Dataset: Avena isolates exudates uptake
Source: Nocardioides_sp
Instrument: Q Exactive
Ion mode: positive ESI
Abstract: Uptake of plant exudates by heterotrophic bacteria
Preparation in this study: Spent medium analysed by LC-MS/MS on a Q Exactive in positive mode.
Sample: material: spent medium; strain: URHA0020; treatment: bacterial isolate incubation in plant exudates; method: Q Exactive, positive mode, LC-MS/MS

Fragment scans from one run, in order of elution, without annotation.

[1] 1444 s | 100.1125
55.0553 519
56.9658 78
59.0614 975
83.0864 1000
100.1127 255

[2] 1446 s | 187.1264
83.0864 185
88.0224 1000
178.0427 31
181.0302 33
187.1272 279

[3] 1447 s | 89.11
70.0661 297
72.0454 245
72.0817 1000

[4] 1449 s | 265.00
140.8190 50
161.9289 43
168.0107 48
223.9776 476
241.9880 1000
256.0032 322

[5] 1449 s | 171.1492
72.0454 549
83.0864 98
89.0718 1000
171.1497 539

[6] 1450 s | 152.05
58.0662 438
59.0740 454
88.1068 137
152.0477 1000

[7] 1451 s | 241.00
51.0529 51
176.0246 67
182.0633 73
213.9936 287
223.9771 133
232.0028 162
241.0038 1000

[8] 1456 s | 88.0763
70.0661 339
72.0454 54
72.0817 225
88.0765 1000

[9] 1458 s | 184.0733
53.0587 43
60.0818 262
86.0972 860
125.0004 259
184.0739 1000

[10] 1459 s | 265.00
223.9785 392
241.9876 1000
256.0032 268

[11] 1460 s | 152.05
51.9863 27
53.9251 27
53.9672 27
54.0156 28
58.0662 457
59.0740 487
88.1067 152
152.0476 1000

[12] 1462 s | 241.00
50.9531 59
179.9654 71
191.8073 79
191.8675 66
192.2138 82
213.2483 64
213.9935 168
223.9771 106
232.0042 109
241.0036 1000

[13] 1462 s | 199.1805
69.0708 203
74.0974 1000
100.0765 235
111.1174 125
117.1030 31
157.9741 33
199.1807 149

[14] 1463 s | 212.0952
50.9634 54
70.9032 60
86.0929 64
88.0767 160
90.0921 128
95.8741 73
143.1611 71
146.9829 77
152.9105 84
156.1425 64
212.0954 1000

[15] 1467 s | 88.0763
70.0661 313
72.0454 55
72.0817 191
88.0765 1000

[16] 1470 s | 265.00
126.1028 51
223.9775 502
241.9883 1000
256.0039 236

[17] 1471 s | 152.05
58.0662 456
59.0741 573
71.9955 29
88.1069 77
103.9030 31
152.0477 1000

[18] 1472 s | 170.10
72.0454 586
83.0865 49
89.0718 1000
170.0966 367

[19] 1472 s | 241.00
67.9013 138
158.2056 155
213.9932 1000
232.0031 336

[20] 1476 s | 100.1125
55.0553 489
56.9659 78
59.0614 1000
83.0864 951
100.1128 249

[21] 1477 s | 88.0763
70.0661 329
72.0454 58
72.0817 195
88.0765 1000

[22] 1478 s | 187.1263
83.0865 139
88.0223 1000
187.1266 316

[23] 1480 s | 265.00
223.9771 409
241.9881 1000
256.0040 277
265.0036 857

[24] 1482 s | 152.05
58.0662 332
59.0740 419
88.1068 65
124.9325 27
152.0475 1000

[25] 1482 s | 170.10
50.0924 40
51.2892 43
72.0454 685
79.3146 52
89.0718 1000
159.7246 60
170.0970 647

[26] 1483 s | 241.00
70.9405 191
213.9926 1000
214.1486 215
223.9768 251
232.0041 470

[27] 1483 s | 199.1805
69.0709 259
74.0974 1000
100.0763 228
111.1177 159
175.9855 57
199.1807 151

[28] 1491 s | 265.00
86.9946 39
140.1869 40
223.9775 432
241.9884 1000
256.0041 216

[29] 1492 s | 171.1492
72.0454 590
83.0866 131
89.0718 1000
171.1498 636

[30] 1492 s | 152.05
52.0528 26
58.0662 349
59.0741 398
59.9296 22
88.1069 36
152.0479 1000

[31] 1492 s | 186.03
83.0867 82
88.0224 1000
163.0184 236
174.0856 69
181.0291 268

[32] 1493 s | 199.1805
69.0709 224
74.0974 1000
100.0766 267
111.1175 158
199.1809 151

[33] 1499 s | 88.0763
70.0662 323
72.0454 60
72.0818 174
88.0766 1000

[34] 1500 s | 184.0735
60.0819 267
86.0973 963
86.9328 64
125.0002 111
184.0743 1000

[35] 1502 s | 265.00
72.9631 40
223.9770 317
241.9883 1000
256.0027 264

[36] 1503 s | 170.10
72.0455 497
80.9684 54
83.0866 123
89.0718 1000
170.0972 486

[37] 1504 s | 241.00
56.9433 57
97.0100 55
213.9932 241
223.9784 70
232.0031 89
241.0035 1000

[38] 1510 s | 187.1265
76.8748 31
83.0865 157
88.0224 1000
187.1270 298

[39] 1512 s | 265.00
114.8938 41
142.1737 41
161.9725 41
223.9765 322
241.9877 1000
256.0039 281

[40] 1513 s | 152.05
58.0662 338
59.0740 365
93.0701 30
138.0717 28
152.0476 1000

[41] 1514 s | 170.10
72.0454 422
83.0866 67
89.0718 1000
170.0971 483

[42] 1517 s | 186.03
79.1024 59
83.0865 82
88.0225 1000
163.0188 326
166.1117 63
181.0294 149

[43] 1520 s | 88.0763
70.0661 344
72.0454 56
72.0818 198
88.0765 1000

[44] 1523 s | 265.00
80.8715 40
112.9203 41
121.0863 40
223.9779 364
241.9879 1000
256.0033 275
265.0035 811

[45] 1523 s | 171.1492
55.0554 34
72.0454 726
83.0865 111
89.0718 1000
171.1497 682

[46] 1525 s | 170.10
70.0484 63
72.0453 488
83.0865 65
89.0718 1000
170.0971 513

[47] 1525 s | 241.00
54.9402 406
213.9933 1000
223.9785 460
232.0041 842

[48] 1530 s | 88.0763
70.0661 336
72.0453 57
72.0817 209
88.0765 1000

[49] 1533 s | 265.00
70.9990 35
82.0299 36
94.0186 38
196.9680 47
218.1462 42
223.9781 335
241.9881 1000
256.0031 237

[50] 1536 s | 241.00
213.9930 1000
223.9774 399
232.0042 357

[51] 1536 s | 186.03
76.1085 56
88.0224 1000
163.0188 322
181.0296 105

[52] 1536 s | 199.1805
69.0709 228
74.0974 1000
100.0763 284
111.1175 192
199.1812 145

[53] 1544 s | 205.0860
57.0710 280
92.0377 54
116.0534 248
149.0239 1000

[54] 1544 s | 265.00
51.0359 36
62.9832 36
75.0046 38
101.9843 42
136.8324 42
212.8533 46
223.9778 452
241.9883 1000
256.0039 253
265.0039 731

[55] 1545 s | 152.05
58.0663 366
59.0740 483
130.9468 31
152.0478 1000

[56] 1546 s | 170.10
72.0454 517
81.1159 59
89.0718 1000
93.0583 61
170.0968 391

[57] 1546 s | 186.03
83.0863 128
88.0224 1000
110.8675 66
163.0182 230
181.0287 252

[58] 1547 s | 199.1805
69.0708 178
74.0974 1000
83.0865 42
100.0764 209
111.1174 98
199.1806 114

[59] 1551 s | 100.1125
55.0553 615
56.9658 73
59.0614 947
83.0863 1000
100.1129 125

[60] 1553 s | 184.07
60.0818 293
86.0974 740
105.9650 68
133.0496 73
184.0739 1000

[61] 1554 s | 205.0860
50.6522 41
56.5989 42
57.0710 349
58.3976 49
67.3157 44
71.2389 44
78.7986 47
79.4884 45
97.3662 53
116.0539 241
149.0238 1000

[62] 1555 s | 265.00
91.9699 46
223.9783 386
241.9878 1000
256.0040 288

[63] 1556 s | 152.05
51.3328 21
53.3927 21
57.5890 22
58.0662 327
58.6346 21
59.0740 387
62.3208 28
72.7501 24
77.3577 27
92.1541 26
138.4601 28
152.0476 1000
